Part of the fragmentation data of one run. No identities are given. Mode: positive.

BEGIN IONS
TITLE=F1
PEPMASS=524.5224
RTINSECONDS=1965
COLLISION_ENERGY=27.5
524.5146 21
464.4666 999
405.8389 23
91.9504 47
END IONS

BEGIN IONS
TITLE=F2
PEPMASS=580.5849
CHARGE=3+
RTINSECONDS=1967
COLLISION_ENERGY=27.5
580.5858 46
520.5287 999
END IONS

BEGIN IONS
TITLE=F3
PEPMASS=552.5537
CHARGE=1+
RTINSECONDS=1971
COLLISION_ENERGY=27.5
492.4976 999
91.9497 36
END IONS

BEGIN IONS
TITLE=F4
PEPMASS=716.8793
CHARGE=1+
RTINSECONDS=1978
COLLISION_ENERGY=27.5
654.7465 508
338.9177 472
240.9677 992
226.9524 999
152.1249 488
91.9538 894
91.9488 618
90.9778 463
END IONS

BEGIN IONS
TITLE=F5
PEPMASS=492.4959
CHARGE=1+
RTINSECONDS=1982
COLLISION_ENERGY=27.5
492.4977 999
459.8614 48
415.3256 49
91.9497 55
END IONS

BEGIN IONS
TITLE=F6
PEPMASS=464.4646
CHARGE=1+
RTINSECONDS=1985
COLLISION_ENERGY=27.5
464.4660 999
223.9727 35
91.9529 62
END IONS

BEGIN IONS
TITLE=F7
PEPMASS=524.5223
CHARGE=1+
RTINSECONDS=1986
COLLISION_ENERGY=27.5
464.4661 999
91.9500 33
END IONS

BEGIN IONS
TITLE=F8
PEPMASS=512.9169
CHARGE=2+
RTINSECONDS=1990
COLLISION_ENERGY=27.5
828.2663 391
360.5518 384
341.1823 388
331.9048 448
314.6533 346
269.8395 351
218.8710 426
97.5571 308
91.9512 999
89.0604 382
83.1417 369
73.6352 390
END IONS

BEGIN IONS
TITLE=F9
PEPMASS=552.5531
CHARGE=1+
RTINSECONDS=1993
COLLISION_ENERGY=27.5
492.5587 20
492.4974 999
91.9493 32
END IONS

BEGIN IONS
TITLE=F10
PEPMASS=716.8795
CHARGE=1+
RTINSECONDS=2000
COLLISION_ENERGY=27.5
240.9683 659
226.9529 999
91.9537 897
91.9481 983
END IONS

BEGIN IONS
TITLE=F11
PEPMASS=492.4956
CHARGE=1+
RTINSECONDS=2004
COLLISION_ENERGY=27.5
492.4967 999
384.6966 59
266.1819 52
181.8267 58
157.9878 51
142.8876 52
121.1438 69
91.9516 76
59.0132 47
END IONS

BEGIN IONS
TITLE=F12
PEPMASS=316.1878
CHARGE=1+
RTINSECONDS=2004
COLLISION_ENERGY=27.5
316.1890 999
260.1279 37
159.9772 36
136.0425 30
91.9516 65
END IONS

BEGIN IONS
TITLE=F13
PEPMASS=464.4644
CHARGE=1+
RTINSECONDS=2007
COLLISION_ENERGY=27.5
464.4657 999
452.7849 42
212.8239 41
153.9913 39
91.9510 99
62.8858 33
59.0723 32
END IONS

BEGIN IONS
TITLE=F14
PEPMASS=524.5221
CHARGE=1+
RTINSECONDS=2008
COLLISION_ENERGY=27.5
464.4664 999
360.8425 24
91.9497 30
END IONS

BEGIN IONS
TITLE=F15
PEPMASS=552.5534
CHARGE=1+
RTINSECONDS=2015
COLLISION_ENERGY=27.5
492.5703 39
492.4972 999
91.9499 35
END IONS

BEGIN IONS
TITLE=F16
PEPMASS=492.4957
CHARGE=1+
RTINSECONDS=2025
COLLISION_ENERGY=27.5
492.4975 999
450.3586 57
391.8264 55
91.9538 68
91.9491 62
85.9916 40
66.9043 39
END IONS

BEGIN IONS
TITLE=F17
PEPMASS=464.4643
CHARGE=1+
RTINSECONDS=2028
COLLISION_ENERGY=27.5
464.4661 999
259.8099 41
225.0833 37
141.8817 36
114.0941 32
91.9539 63
91.9490 73
END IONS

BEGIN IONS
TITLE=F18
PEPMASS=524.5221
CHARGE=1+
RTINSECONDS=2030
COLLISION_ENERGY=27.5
464.4659 999
91.9493 33
END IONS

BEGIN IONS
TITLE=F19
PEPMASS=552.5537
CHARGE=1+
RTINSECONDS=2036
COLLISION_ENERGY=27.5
492.4972 999
91.9534 37
54.7216 49
END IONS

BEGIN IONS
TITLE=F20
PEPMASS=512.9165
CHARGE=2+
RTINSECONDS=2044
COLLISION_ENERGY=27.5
764.8892 587
360.8043 555
259.0182 508
247.9835 549
240.9675 532
216.7203 550
126.7450 470
104.7997 522
98.9912 472
91.9544 714
91.9492 999
85.8021 414
84.3076 478
79.1005 512
END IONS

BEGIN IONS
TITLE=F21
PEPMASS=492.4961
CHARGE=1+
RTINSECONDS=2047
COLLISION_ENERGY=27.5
492.4973 999
425.1573 45
269.8350 43
173.0398 46
144.1780 42
109.9930 48
91.9516 84
73.9455 37
70.9765 36
58.0602 36
END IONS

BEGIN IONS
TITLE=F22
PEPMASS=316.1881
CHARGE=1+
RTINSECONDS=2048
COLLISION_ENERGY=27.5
316.1893 999
260.1274 32
193.7944 35
130.8669 26
117.1247 28
106.0108 25
94.9816 27
91.9533 28
56.8921 20
END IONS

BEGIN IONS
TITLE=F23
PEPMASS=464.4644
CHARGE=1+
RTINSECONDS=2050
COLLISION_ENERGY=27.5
464.4654 999
302.8863 36
91.9518 79
54.9542 30
END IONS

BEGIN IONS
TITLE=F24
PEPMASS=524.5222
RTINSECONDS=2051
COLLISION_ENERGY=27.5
524.5197 22
464.4657 999
405.8387 25
91.9531 30
END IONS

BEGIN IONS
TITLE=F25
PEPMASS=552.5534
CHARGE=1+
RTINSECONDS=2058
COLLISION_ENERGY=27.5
552.5489 24
492.4974 999
91.9500 36
END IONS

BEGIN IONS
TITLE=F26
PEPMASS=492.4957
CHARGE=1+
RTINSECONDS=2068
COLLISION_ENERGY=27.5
492.4976 999
472.1777 47
185.0275 47
91.9499 89
END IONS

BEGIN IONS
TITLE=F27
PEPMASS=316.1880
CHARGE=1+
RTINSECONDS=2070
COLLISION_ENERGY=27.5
316.1895 999
254.5149 35
219.5340 36
116.3367 33
108.2851 31
104.8432 33
91.9555 37
91.9503 58
86.4475 30
75.2616 31
END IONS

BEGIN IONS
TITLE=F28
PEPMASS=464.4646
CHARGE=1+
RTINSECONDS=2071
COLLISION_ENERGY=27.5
464.4657 999
448.4584 34
395.0138 39
349.9135 41
223.1267 36
91.9522 36
58.9962 28
END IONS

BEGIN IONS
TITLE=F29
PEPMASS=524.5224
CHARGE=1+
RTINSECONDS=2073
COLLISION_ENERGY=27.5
464.4659 999
360.8386 21
91.9526 32
END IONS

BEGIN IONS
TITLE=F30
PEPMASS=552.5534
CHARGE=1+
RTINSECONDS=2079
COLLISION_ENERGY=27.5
492.4973 999
91.9535 35
END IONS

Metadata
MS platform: Thermo Q Exactive Orbitrap
Run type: blank
Data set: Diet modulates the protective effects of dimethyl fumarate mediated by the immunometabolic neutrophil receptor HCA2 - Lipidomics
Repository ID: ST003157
